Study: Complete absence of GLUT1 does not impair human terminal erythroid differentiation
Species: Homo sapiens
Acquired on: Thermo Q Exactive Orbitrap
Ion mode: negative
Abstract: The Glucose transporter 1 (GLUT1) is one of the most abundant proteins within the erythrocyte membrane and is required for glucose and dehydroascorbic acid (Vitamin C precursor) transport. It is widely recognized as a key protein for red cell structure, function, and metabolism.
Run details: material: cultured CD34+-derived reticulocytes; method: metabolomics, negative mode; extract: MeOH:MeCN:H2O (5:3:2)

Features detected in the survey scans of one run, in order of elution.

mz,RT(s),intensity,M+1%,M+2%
805.1046,28,1.5e3,-,-
248.9390,28,1.4e3,-,-
140.9847,28,1.3e3,-,-
83.0486,28,1.3e3,-,-
118.9254,28,3.7e3,-,-
80.9152,28,3.3e3,-,-
667.1411,28,1.8e3,-,-
236.8611,28,1.5e3,-,-
387.0969,29,1.6e3,-,-
656.1599,29,2.4e3,-,-
127.0135,29,1.9e3,-,-
364.0261,30,5.5e4,-,-
685.0954,30,3.2e4,-,-
358.0178,30,1.5e4,-,-
216.8530,30,1.3e4,-,-
137.0230,30,4.6e3,-,-
177.9848,30,2.0e3,-,-
641.1314,30,4.2e4,-,-
629.9854,30,1.9e4,-,-
308.9154,30,1.2e4,-,-
601.0087,30,1.0e4,-,-
444.0689,30,7.9e3,-,-
311.0498,30,5.5e3,-,-
284.0407,31,5.3e4,12,-
172.0603,31,4.7e4,-,-
682.0398,31,2.9e4,18,-
196.0605,31,2.1e4,-,-
346.8663,31,1.8e4,-,-
388.9443,31,1.6e4,-,-
849.0391,31,1.5e4,-,-
827.0578,31,1.4e4,-,-
438.0819,31,1.0e4,-,-
115.0014,31,8.7e3,-,-
326.0602,31,8.4e3,-,-
438.9135,31,7.1e3,-,-
289.0091,31,5.0e3,-,-
86.0231,31,4.9e3,-,-
390.1147,31,4.8e3,-,-
166.0429,31,4.8e3,-,-
159.5262,31,5.5e4,14,-
286.0677,31,5.2e4,-,-
360.9705,31,5.0e4,-,-
771.9472,31,4.7e4,20,-
368.9989,31,3.5e4,-,-
226.9955,31,2.6e4,-,-
594.0039,31,2.2e4,-,-
128.5258,31,1.9e4,-,-
552.8925,31,1.9e4,-,-
626.9294,31,1.5e4,-,-
136.9630,31,1.4e4,-,-
206.9667,31,1.4e4,-,-
514.0379,31,1.1e4,-,-
688.0460,31,1.1e4,-,-
570.0367,31,1.1e4,-,-
432.9337,31,1.1e4,-,-
396.9936,31,9.4e3,-,-
793.9285,31,8.9e3,-,-
210.5392,31,8.2e3,-,-
596.0858,31,7.9e3,-,-
376.0991,31,7.8e3,-,-
324.9181,31,6.8e3,-,-
151.0388,31,5.1e3,-,-
528.9726,31,5.1e3,-,-
634.1288,31,4.9e3,-,-
296.9989,31,4.7e3,-,-
145.0857,31,4.2e3,-,-
867.9650,31,4.2e3,-,-
508.9942,31,4.0e3,-,-
100.0024,31,3.4e3,-,-
488.0441,31,3.9e4,-,-
284.9105,31,3.5e4,-,-
877.1033,31,2.7e4,-,-
440.0110,31,1.8e4,-,-
481.9767,31,1.8e4,-,-
678.9843,31,1.7e4,-,-
845.9839,31,1.5e4,-,-
540.9762,31,1.5e4,-,-
951.1398,31,1.5e4,-,-
232.0098,31,1.4e4,-,-
122.9837,31,1.3e4,-,-
266.9002,31,1.1e4,-,-
137.5311,31,7.0e3,-,-
475.0600,31,5.7e3,-,-
436.9549,32,5.2e4,-,-
338.0661,32,5.0e4,-,-
402.0453,32,3.9e4,-,-
872.0332,32,3.4e4,23,-
628.0554,32,3.2e4,24,-
372.9842,32,2.6e4,-,-
387.0346,32,2.4e4,18,-
384.9006,32,2.0e4,-,-
290.9668,32,2.0e4,-,-
475.9871,32,1.7e4,-,-
282.0198,32,1.2e4,-,-
458.9368,32,1.0e4,-,-
665.0050,32,1.0e4,-,-
175.0236,32,8.8e3,-,-
196.8843,32,7.5e3,-,-
520.0535,32,7.2e3,-,-
583.0169,32,7.1e3,-,-
461.0097,32,5.6e3,-,-
573.9629,32,4.8e3,-,-
158.9213,32,4.1e3,-,-
709.1132,32,5.1e4,23,19
370.9780,32,3.9e4,-,-
691.9806,32,2.9e4,-,-
378.8960,32,2.9e4,-,-
620.0197,32,2.8e4,-,-
536.0682,32,2.8e4,18,-
280.9192,32,2.3e4,-,-
580.0916,32,2.3e4,-,-
380.0150,32,2.2e4,-,-
192.0170,32,2.1e4,-,-
306.0663,32,1.8e4,-,-
176.9253,32,1.7e4,-,-
268.9157,32,1.7e4,-,-
148.9631,32,1.6e4,-,-
831.0065,32,1.4e4,-,-
615.0126,32,1.3e4,-,-
603.9556,32,1.2e4,-,-
196.9223,32,1.1e4,-,-
300.9258,32,1.1e4,-,-
216.9086,32,9.8e3,-,-
199.0185,32,9.6e3,-,-
421.0643,32,9.3e3,-,-
388.9613,32,9.2e3,-,-
374.9817,32,7.6e3,-,-
744.0725,32,7.6e3,-,-
452.9325,32,6.7e3,-,-
484.9654,32,5.5e3,-,-
122.0233,32,5.0e3,-,-
296.4983,32,4.7e3,-,-
739.0048,32,4.6e3,-,-
176.9383,32,3.6e3,-,-
524.9809,33,4.5e4,15,-
303.0353,33,3.5e4,32,-
158.0239,33,2.4e4,-,-
550.0242,33,2.0e4,-,-
494.0467,33,1.7e4,-,-
563.0671,33,1.5e4,-,-
210.9038,33,1.2e4,-,-
120.9793,33,1.1e4,-,-
610.1024,33,8.6e3,-,-
946.0688,33,6.0e3,-,-
372.9665,33,1.7e4,-,-
309.5062,33,1.7e4,-,-
447.0197,33,1.6e4,-,-
766.0178,33,1.6e4,-,-
554.9913,33,1.5e4,-,-
417.0098,33,1.4e4,-,-
717.0232,33,1.3e4,-,-
402.0101,33,1.2e4,-,-
585.0025,33,8.1e3,-,-
386.9997,33,4.7e4,-,-
490.0595,33,4.1e4,-,-
230.9631,33,3.8e4,-,-
445.0151,33,3.8e4,-,-
434.9495,33,3.4e4,-,-
521.9824,33,3.1e4,-,-
113.9350,33,2.8e4,-,-
567.0511,33,2.7e4,-,-
743.0707,33,2.5e4,-,-
200.9523,33,2.3e4,-,-
599.0176,33,1.6e4,-,-
475.0255,33,1.2e4,-,-
549.0621,33,1.2e4,-,-
338.0044,33,1.1e4,-,-
380.0262,33,8.8e3,-,-
293.0446,33,7.0e3,-,-
436.9666,34,3.2e4,-,-
326.9790,34,3.1e4,-,-
359.0048,34,2.4e4,-,-
284.9684,34,2.0e4,-,-
840.0444,34,1.9e4,-,-
148.9900,34,1.9e4,-,-
202.0346,34,1.6e4,-,-
704.0462,34,1.5e4,-,-
182.9957,34,1.2e4,-,-
163.0235,34,1.1e4,-,-
352.9679,34,1.0e4,-,-
384.0000,34,8.8e3,-,-
98.9542,34,5.2e4,-,-
308.0049,34,4.0e4,-,-
268.9734,34,3.4e4,-,-
205.0344,34,3.0e4,-,-
282.9620,34,3.0e4,-,-
247.0566,34,2.7e4,-,-
275.0079,34,2.7e4,-,-
272.0538,34,2.2e4,-,-
447.0309,34,2.2e4,-,-
489.0708,34,1.8e4,-,-
149.0079,34,1.7e4,-,-
459.0304,34,1.7e4,-,-
303.0832,34,1.5e4,-,-
156.0287,34,8.2e3,-,-
128.9306,34,4.8e4,-,-
303.0943,34,4.5e4,-,-
234.0613,34,3.8e4,-,-
79.9556,34,3.3e4,-,-
533.1049,34,3.3e4,-,-
230.0064,34,3.3e4,-,-
442.0166,34,3.2e4,-,-
408.1077,34,3.2e4,-,-
196.9497,34,2.1e4,-,-
405.9820,34,2.1e4,-,-
236.0227,34,2.0e4,-,-
88.9863,34,1.8e4,-,-
726.0318,34,1.7e4,-,-
139.0386,34,1.5e4,-,-
130.0495,34,1.4e4,-,-
386.9263,34,1.3e4,-,-
458.9479,34,1.3e4,-,-
429.0195,35,4.9e4,-,-
523.9980,35,3.7e4,-,-
431.0358,35,3.2e4,-,-
318.0938,35,3.2e4,-,-
387.0104,35,3.0e4,-,-
519.0520,35,3.0e4,-,-
625.9469,35,2.9e4,-,-
412.8818,35,2.8e4,-,-
284.9778,35,2.8e4,-,-
378.0973,35,2.7e4,-,-
404.0533,35,2.5e4,-,-
201.0159,35,2.4e4,-,-
258.0379,35,2.3e4,-,-
588.0742,35,2.2e4,-,-
276.0833,35,2.2e4,-,-
326.9883,35,2.0e4,-,-
390.9000,35,1.8e4,-,-
373.0998,35,1.6e4,-,-
317.1097,35,1.6e4,-,-
487.0994,35,1.5e4,-,-
187.0002,35,1.4e4,-,-
359.0147,35,1.2e4,-,-
197.8940,35,1.1e4,-,-
445.0525,35,4.3e4,-,-
387.1171,35,4.1e4,-,-
429.0577,35,2.5e4,-,-
195.9751,35,5.9e4,-,-
193.9780,35,5.4e4,-,-
72.9414,35,5.4e4,-,-
274.1041,35,4.9e4,-,-
87.9709,35,4.8e4,-,-
180.8584,35,4.8e4,-,-
233.0773,35,4.5e4,-,-
305.0447,35,4.2e4,-,-
124.9898,35,4.0e4,-,-
168.0418,35,3.5e4,-,-
251.9886,35,3.2e4,-,-
163.0600,36,5.6e4,-,-
190.0711,36,5.1e4,-,-
113.0341,36,5.1e4,-,-
721.1466,36,2.8e4,-,-
719.1488,36,3.2e4,-,-
234.8473,36,5.2e4,-,-
379.0820,36,4.4e4,-,-
468.1290,36,3.5e4,-,-
496.9254,37,5.4e4,-,-
277.0507,37,5.0e4,-,-
315.0177,37,5.0e4,-,-
246.8737,37,4.9e4,-,-
394.1286,37,4.8e4,-,-
480.9515,37,4.6e4,-,-
80.9635,37,4.1e4,-,-
312.8641,37,4.1e4,-,-
258.8921,37,4.1e4,-,-
133.9790,37,4.1e4,-,-
366.0144,37,4.0e4,-,-
134.0458,37,3.7e4,-,-
227.0643,37,3.3e4,-,-
186.9559,37,2.7e4,-,-
506.9540,37,5.5e4,-,-
334.9503,37,4.4e4,-,-
277.0326,37,3.9e4,-,-
572.9445,37,3.7e4,-,-
171.0188,37,3.5e4,-,-
447.0370,37,3.1e4,-,-
593.1220,37,3.1e4,-,-
483.1002,37,2.5e4,-,-
425.0378,37,2.3e4,-,-
633.1464,37,5.7e4,-,-
190.0168,37,2.9e4,-,-
649.1205,38,5.9e4,-,-
170.0423,38,5.7e4,-,-
469.0844,38,5.6e4,-,-
95.0122,38,5.5e4,-,-
525.0145,38,4.5e4,-,-
473.0012,38,4.2e4,-,-
485.0587,38,3.8e4,-,-
523.0563,38,3.7e4,-,-
529.0013,38,3.7e4,-,-
359.1193,38,3.7e4,-,-
530.9595,38,3.6e4,-,-
256.0591,38,3.3e4,-,-
553.0458,38,3.0e4,-,-
83.0122,38,3.0e4,-,-
138.9999,38,2.8e4,-,-
310.1255,38,2.7e4,-,-
607.0176,38,2.5e4,-,-
195.0378,38,1.7e4,-,-
266.9625,38,5.6e4,-,-
212.0642,38,3.9e4,-,-
539.0302,38,3.8e4,-,-
120.9262,38,3.7e4,-,-
255.2327,38,3.5e4,-,-
154.0609,38,3.1e4,-,-
487.0170,38,2.8e4,-,-
293.0486,38,2.7e4,-,-
404.8956,38,2.3e4,-,-
72.9914,38,2.0e4,-,-
322.9313,38,1.6e4,-,-
147.0648,38,1.0e4,-,-
68.9942,38,9.8e3,-,-
306.9811,38,5.3e4,-,-
540.9885,38,2.1e4,-,-
220.0819,38,1.9e4,-,-
622.9919,38,1.5e4,-,-
366.8979,38,1.2e4,-,-
509.0408,39,4.1e4,-,-
308.9159,39,2.5e4,-,-
352.8823,39,2.0e4,-,-
593.0024,39,2.0e4,-,-
277.9949,39,1.6e4,-,-
470.9870,39,1.3e4,-,-
328.8769,39,9.5e3,-,-
306.0180,39,8.9e3,-,-
129.0542,39,3.5e4,-,-
116.0701,39,3.4e4,-,-
380.8516,39,1.0e4,-,-
320.9344,40,4.8e4,-,-
420.8697,40,1.4e4,-,-
577.0281,40,9.8e3,-,-
434.8852,40,8.9e3,-,-
455.0133,40,8.9e3,-,-
213.0849,40,8.7e3,-,-
240.9282,40,4.6e4,-,-
130.0859,40,4.2e4,-,-
336.9084,40,4.0e4,-,-
256.9024,40,3.0e4,-,-
406.8539,40,2.0e4,-,-
270.8794,40,1.9e4,-,-
388.9219,40,1.6e4,-,-
198.0739,40,1.4e4,-,-
572.8182,40,1.2e4,-,-
408.8511,40,1.0e4,-,-
338.8665,40,3.1e4,-,-
338.9053,40,1.6e4,-,-
540.8703,40,1.3e4,-,-
392.8770,40,1.2e4,-,-
640.8058,40,1.1e4,-,-
460.8643,40,9.2e3,-,-
642.7641,40,8.9e3,-,-
574.8161,40,8.3e3,-,-
442.8938,40,8.2e3,-,-
560.8003,40,7.7e3,-,-
724.7673,40,7.5e3,-,-
456.9097,40,6.8e3,-,-
710.7516,40,5.6e3,-,-
542.8680,40,4.9e3,-,-
398.9506,41,5.4e4,-,-
374.9685,41,5.2e4,-,-
430.8984,41,4.9e4,-,-
498.8859,41,4.9e4,-,-
294.9236,41,3.8e4,-,-
442.9559,41,3.4e4,-,-
512.9013,41,3.3e4,-,-
376.9268,41,3.3e4,-,-
582.8472,41,3.0e4,-,-
510.9429,41,2.8e4,-,-
390.8801,41,2.7e4,-,-
388.9843,41,2.6e4,-,-
568.8314,41,2.5e4,-,-
324.8899,41,2.5e4,-,-
466.9379,41,2.5e4,-,-
634.8610,41,2.4e4,-,-
390.9426,41,2.4e4,-,-
526.9170,41,2.4e4,-,-
456.9715,41,2.1e4,-,-
472.8831,41,2.0e4,-,-
374.9060,41,1.9e4,-,-
340.8638,41,1.8e4,-,-
578.9305,41,1.7e4,-,-
524.9589,41,1.7e4,-,-
488.8571,41,1.7e4,-,-
458.8677,41,1.7e4,-,-
528.8753,41,1.6e4,-,-
440.9976,41,1.6e4,-,-
458.9299,41,1.6e4,-,-
542.8288,41,1.6e4,-,-
538.9746,41,1.5e4,-,-
540.9328,41,1.5e4,-,-
596.8626,41,1.4e4,-,-
556.8444,41,1.4e4,-,-
494.9690,41,1.4e4,-,-
608.9205,41,1.3e4,-,-
542.8909,41,1.3e4,-,-
526.8549,41,1.3e4,-,-
350.8932,41,1.3e4,-,-
610.8161,41,1.3e4,-,-
646.9182,41,1.2e4,-,-
